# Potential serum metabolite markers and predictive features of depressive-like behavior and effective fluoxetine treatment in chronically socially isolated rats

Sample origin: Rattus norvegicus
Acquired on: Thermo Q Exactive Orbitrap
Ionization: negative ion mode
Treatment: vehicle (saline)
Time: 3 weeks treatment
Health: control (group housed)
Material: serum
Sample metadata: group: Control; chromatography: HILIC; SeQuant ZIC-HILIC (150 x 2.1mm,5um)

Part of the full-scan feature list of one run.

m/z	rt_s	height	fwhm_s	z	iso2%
160.063	675	4.1e5	16	-	-
105.020	675	3.7e5	10	-	-
147.031	675	3.4e5	16	-	-
117.021	675	3.1e5	13	-	-
89.022	675	2.8e5	42	-	-
119.036	675	2.1e5	42	-	-
100.935	675	2.0e5	59	-	-
274.974	675	1.9e5	16	-	-
144.031	675	1.5e5	16	-	-
304.071	675	1.2e5	13	-	-
191.057	675	1.0e5	13	-	-
83.025	675	9.6e4	23	-	-
230.997	675	9.4e4	13	-	-
242.984	675	8.8e4	13	-	-
72.993	675	8.7e4	238	-	-
115.922	675	8.3e4	65	-	-
126.021	675	5.6e4	20	-	-
232.932	675	5.3e4	13	-	-
140.987	675	5.1e4	29	-	-
142.052	675	3.9e4	16	-	-
162.983	675	3.6e4	23	-	-
159.067	675	3.5e4	16	-	-
245.053	675	3.2e4	23	-	-
151.041	675	3.2e4	23	-	-
172.959	675	3.2e4	26	-	-
116.037	675	3.1e4	69	-	-
229.937	675	2.3e4	13	-	-
157.038	675	2.2e4	16	-	-
82.030	675	1.9e4	20	-	-
564.331	675	1.8e4	29	-	-
195.052	679	3.5e5	19	-	-
202.013	679	2.8e5	10	-	-
215.033	679	1.6e5	10	-	-
293.176	679	1.1e5	13	-	-
116.909	679	1.1e5	23	-	-
131.047	679	1.0e5	23	-	-
203.937	679	3.4e4	20	-	-
114.021	679	2.8e4	26	-	-
254.026	682	5.5e5	13	-	-
226.065	682	3.0e5	13	-	-
203.018	682	9.4e4	52	-	-
89.003	682	7.8e4	52	-	-
89.030	682	4.8e4	29	-	-
89.034	682	4.3e4	16	-	-
86.025	682	4.2e4	16	-	-
112.053	685	3.8e5	20	-	-
390.001	685	2.5e5	10	-	-
322.013	685	2.2e5	16	-	-
112.982	688	5.0e5	26	-	-
360.974	688	3.8e5	33	-	-
112.981	688	3.8e5	16	-	-
102.958	688	3.7e5	36	-	-
84.991	688	3.6e5	36	-	-
384.909	688	2.1e5	20	-	-
248.971	688	2.1e5	29	-	-
664.395	688	1.8e5	23	-	-
69.212	688	1.8e5	10	-	-
112.979	688	1.8e5	26	-	-
65.434	688	1.7e5	26	-	-
555.406	688	1.4e5	20	-	-
104.955	688	1.4e5	36	-	-
84.321	688	1.4e5	16	-	-
630.400	688	1.2e5	16	-	-
144.925	688	1.1e5	52	-	-
442.894	688	1.1e5	29	-	-
535.930	688	7.5e4	26	-	-
536.884	688	5.6e4	29	-	-
330.964	692	5.5e5	26	-	-
589.399	692	5.1e5	20	-	-
127.003	692	2.6e5	36	-	-
595.906	692	2.2e5	26	-	-
79.239	692	1.6e5	26	-	-
62.241	692	1.6e5	26	-	-
96.236	692	1.5e5	26	-	-
732.383	692	1.4e5	26	-	-
194.989	692	1.3e5	20	-	-
800.370	692	1.3e5	23	-	-
68.995	692	1.2e5	20	-	-
780.880	692	1.1e5	26	-	-
610.911	692	8.8e4	23	-	-
88.098	692	8.8e4	23	-	-
92.008	692	7.2e4	59	-	-
554.904	695	4.9e5	26	-	-
799.868	695	4.9e5	20	-	-
738.888	695	4.5e5	26	-	-
765.874	695	4.5e5	20	-	-
292.987	695	4.5e5	33	-	-
384.961	695	2.9e5	26	-	-
833.862	695	2.5e5	23	-	-
894.841	695	2.4e5	20	-	-
452.956	695	2.4e5	23	-	-
112.995	695	2.4e5	23	-	-
632.925	695	2.3e5	29	-	-
316.963	695	1.9e5	23	-	-
867.856	695	1.8e5	23	-	-
712.894	695	1.6e5	23	-	-
112.973	695	1.6e5	20	-	-
113.234	695	1.3e5	26	-	-
678.899	695	1.2e5	29	-	-
154.997	695	1.1e5	29	-	-
113.012	695	8.9e4	26	-	-
80.543	695	8.4e4	20	-	-
848.869	695	8.1e4	23	-	-
112.962	695	5.4e4	26	-	-
663.893	698	5.5e5	20	-	-
629.899	698	4.2e5	23	-	-
806.876	698	3.7e5	26	-	-
88.099	698	3.4e5	20	-	-
225.000	698	3.4e5	36	-	-
428.961	698	3.3e5	29	-	-
496.949	698	2.8e5	29	-	-
112.994	698	2.4e5	26	-	-
564.936	698	2.0e5	29	-	-
768.900	698	1.7e5	26	-	-
76.767	698	1.7e5	13	-	-
84.322	698	1.5e5	13	-	-
700.912	698	1.3e5	29	-	-
209.067	698	1.3e5	56	-	-
374.907	698	1.3e5	29	-	-
180.967	698	1.3e5	23	-	-
248.943	698	1.2e5	26	-	-
69.212	698	1.1e5	13	-	-
95.653	698	1.0e5	16	-	-
180.963	698	1.0e5	20	-	-
874.864	698	1.0e5	26	-	-
130.231	698	9.7e4	26	-	-
147.228	698	9.3e4	26	-	-
510.881	698	7.3e4	29	-	-
603.917	698	7.0e4	29	-	-
646.857	698	6.3e4	20	-	-
164.224	698	6.0e4	16	-	-
820.381	702	2.7e5	10	-	-
91.974	702	2.6e5	23	-	-
651.872	702	1.0e5	26	-	-
331.967	702	5.9e4	16	-	-
684.407	705	5.2e5	10	-	-
112.956	705	2.2e5	16	-	-
195.039	705	1.4e5	20	-	-
238.932	705	9.7e4	29	-	-
719.860	705	5.8e4	26	-	-
89.022	708	2.5e5	23	-	-
113.001	708	1.1e5	23	-	-
578.869	708	7.6e4	29	-	-
113.003	708	6.1e4	29	-	-
171.028	708	6.0e4	36	-	-
112.974	711	1.2e5	36	-	-
261.022	711	5.6e4	33	-	-
293.049	715	1.4e5	20	-	-
189.089	718	3.9e5	13	-	-
89.022	718	2.6e5	13	-	-
71.014	718	2.1e5	59	-	-
167.045	718	1.9e5	10	-	-
325.063	718	1.9e5	10	-	-
125.019	718	1.8e5	13	-	-
393.050	718	1.3e5	20	-	-
145.052	718	1.0e5	20	-	-
93.009	718	4.3e4	13	-	-
89.015	718	4.1e4	16	-	-
111.010	718	3.9e4	26	-	-
144.068	718	3.5e4	633	-	-
149.025	718	3.3e4	23	-	-
231.932	721	3.5e5	13	-	-
101.073	721	3.4e5	13	-	-
109.042	721	2.8e5	10	-	-
125.037	721	2.4e5	13	-	-
230.039	721	2.4e5	10	-	-
124.009	721	2.2e5	20	-	-
394.891	721	1.4e5	26	-	-
130.089	721	1.3e5	56	-	-
326.903	721	1.0e5	20	-	-
303.081	721	7.2e4	10	-	-
112.053	721	6.2e4	20	-	-
98.026	721	5.5e4	43	-	-
148.045	721	4.8e4	39	-	-
221.030	721	4.7e4	10	-	-
144.046	721	4.5e4	16	-	-
73.030	721	3.7e4	23	-	-
110.026	721	3.7e4	30	-	-
387.114	724	5.2e5	13	1	-
61.988	724	1.8e5	20	-	-
146.940	728	3.8e5	13	-	-
258.916	728	1.6e5	20	-	-
116.073	728	6.3e4	96	-	-
243.060	728	5.7e4	10	-	-
140.036	728	3.8e4	90	-	-
138.032	728	3.2e4	30	-	-
240.010	731	3.4e5	13	-	-
272.086	731	2.7e5	13	-	-
267.021	731	1.3e5	10	-	-
95.026	731	1.1e5	10	-	-
66.010	731	7.7e4	43	-	-
96.010	731	6.7e4	120	-	-
111.021	731	6.1e4	13	-	-
201.089	731	5.0e4	13	-	-
115.024	731	4.2e4	10	-	-
203.961	731	4.0e4	13	-	-
135.972	731	3.4e4	106	-	-
159.971	731	2.2e4	13	-	-
112.017	731	2.1e4	23	-	-
217.083	731	1.8e4	33	-	-
